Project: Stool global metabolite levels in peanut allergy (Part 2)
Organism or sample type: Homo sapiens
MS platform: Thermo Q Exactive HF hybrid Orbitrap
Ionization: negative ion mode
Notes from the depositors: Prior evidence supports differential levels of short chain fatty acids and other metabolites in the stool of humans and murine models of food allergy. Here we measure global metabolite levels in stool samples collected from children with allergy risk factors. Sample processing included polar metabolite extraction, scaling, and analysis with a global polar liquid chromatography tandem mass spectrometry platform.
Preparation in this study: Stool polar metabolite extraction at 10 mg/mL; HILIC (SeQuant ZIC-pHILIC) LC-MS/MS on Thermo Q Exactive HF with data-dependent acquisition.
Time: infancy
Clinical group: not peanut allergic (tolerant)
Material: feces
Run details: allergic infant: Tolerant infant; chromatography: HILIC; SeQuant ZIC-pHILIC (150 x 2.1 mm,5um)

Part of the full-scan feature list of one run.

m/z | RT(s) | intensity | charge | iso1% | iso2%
114.055 | 1070 | 8.0e4 | - | - | -
94.992 | 1070 | 4.8e4 | - | - | -
89.039 | 1071 | 6.1e4 | - | - | -
131.071 | 1076 | 4.2e4 | - | - | -
101.023 | 1078 | 6.3e4 | - | - | -
351.547 | 1079 | 4.6e4 | 2 | 34 | -
105.935 | 1079 | 3.9e4 | - | - | -
111.019 | 1079 | 3.7e4 | - | - | -
89.039 | 1081 | 5.9e4 | - | - | -
114.055 | 1084 | 6.1e4 | 1 | 10 | -
117.019 | 1086 | 5.5e4 | - | - | -
89.038 | 1090 | 6.1e4 | - | - | -
121.029 | 1093 | 1.7e5 | - | - | -
140.965 | 1093 | 6.5e4 | 1 | 14 | -
96.976 | 1093 | 4.1e4 | - | - | -
117.019 | 1094 | 7.3e4 | - | - | -
116.928 | 1098 | 9.6e4 | - | - | -
137.079 | 1098 | 4.9e4 | - | - | -
194.905 | 1099 | 4.0e4 | - | - | -
117.055 | 1099 | 3.7e4 | - | - | -
116.928 | 1103 | 8.8e4 | - | - | -
117.018 | 1103 | 6.2e4 | - | - | -
89.008 | 1104 | 6.0e4 | - | - | -
114.055 | 1106 | 7.8e4 | - | - | -
89.039 | 1108 | 5.4e4 | - | - | -
400.868 | 1109 | 4.0e4 | - | - | -
91.039 | 1111 | 5.5e4 | - | - | -
394.851 | 1111 | 4.4e4 | - | - | -
105.935 | 1111 | 3.8e4 | - | - | -
89.008 | 1112 | 5.4e4 | - | - | -
291.895 | 1112 | 3.9e4 | - | - | -
94.996 | 1113 | 3.7e4 | - | - | -
94.992 | 1115 | 6.1e4 | - | - | -
122.967 | 1119 | 1.8e5 | - | - | -
89.039 | 1120 | 6.2e4 | - | - | -
334.896 | 1120 | 4.6e4 | - | - | -
93.018 | 1122 | 4.7e4 | - | - | -
294.904 | 1123 | 7.7e4 | - | - | -
262.907 | 1123 | 4.6e4 | - | - | -
94.963 | 1123 | 4.0e4 | - | - | -
328.879 | 1124 | 5.2e4 | - | - | -
288.887 | 1124 | 4.6e4 | - | - | -
228.932 | 1125 | 1.8e5 | - | - | -
134.960 | 1125 | 8.0e4 | - | - | -
89.008 | 1125 | 6.6e4 | - | - | -
89.038 | 1127 | 5.3e4 | - | - | -
246.930 | 1128 | 4.2e4 | - | - | -
101.023 | 1129 | 5.3e4 | - | - | -
89.009 | 1129 | 5.2e4 | - | - | -
115.039 | 1132 | 3.7e4 | - | - | -
89.008 | 1133 | 6.5e4 | - | - | -
89.038 | 1134 | 4.2e4 | - | - | -
122.967 | 1137 | 1.7e5 | - | - | -
121.029 | 1137 | 1.6e5 | 1 | 6 | -
117.055 | 1137 | 3.8e4 | - | - | -
105.935 | 1140 | 3.7e4 | - | - | -
96.976 | 1140 | 3.7e4 | - | - | -
93.018 | 1141 | 3.7e4 | - | - | -
114.055 | 1144 | 6.2e4 | - | - | -
94.963 | 1145 | 3.9e4 | - | - | -
89.038 | 1148 | 6.3e4 | - | - | -
101.023 | 1151 | 5.5e4 | - | - | -
89.008 | 1153 | 6.7e4 | - | - | -
131.071 | 1153 | 4.6e4 | - | - | -
103.039 | 1154 | 1.1e5 | - | - | -
117.018 | 1154 | 6.8e4 | - | - | -
94.992 | 1154 | 6.5e4 | - | - | -
91.039 | 1154 | 4.8e4 | - | - | -
151.039 | 1154 | 3.8e4 | - | - | -
89.039 | 1155 | 6.8e4 | - | - | -
105.935 | 1155 | 4.4e4 | - | - | -
147.029 | 1155 | 3.9e4 | - | - | -
94.996 | 1155 | 3.9e4 | - | - | -
185.090 | 1158 | 1.1e5 | 1 | 7 | -
229.080 | 1158 | 1.1e5 | 1 | 10 | -
251.062 | 1158 | 6.0e4 | - | - | -
313.186 | 1158 | 5.3e4 | 1 | 18 | -
129.055 | 1158 | 4.4e4 | 1 | 7 | -
219.066 | 1158 | 4.3e4 | - | - | -
122.967 | 1159 | 1.3e5 | - | - | -
153.112 | 1159 | 9.1e4 | - | - | -
230.075 | 1159 | 6.2e4 | 1 | 8 | -
291.055 | 1159 | 4.9e4 | 1 | 7 | -
128.035 | 1159 | 4.1e4 | - | - | -
114.055 | 1160 | 6.3e4 | - | - | -
89.038 | 1162 | 6.7e4 | - | - | -
254.981 | 1163 | 1.7e5 | - | - | -
89.008 | 1163 | 6.6e4 | - | - | -
96.959 | 1163 | 4.2e4 | - | - | -
94.963 | 1163 | 4.1e4 | - | - | -
111.019 | 1163 | 3.7e4 | - | - | -
101.023 | 1164 | 5.6e4 | - | - | -
131.071 | 1164 | 4.8e4 | - | - | -
91.039 | 1164 | 4.5e4 | - | - | -
95.979 | 1165 | 8.9e4 | - | - | -
102.055 | 1165 | 7.2e4 | - | - | -
94.996 | 1165 | 3.8e4 | - | - | -
76.969 | 1167 | 5.4e4 | - | - | -
357.027 | 1167 | 4.4e4 | 1 | 14 | -
89.039 | 1167 | 4.3e4 | - | - | -
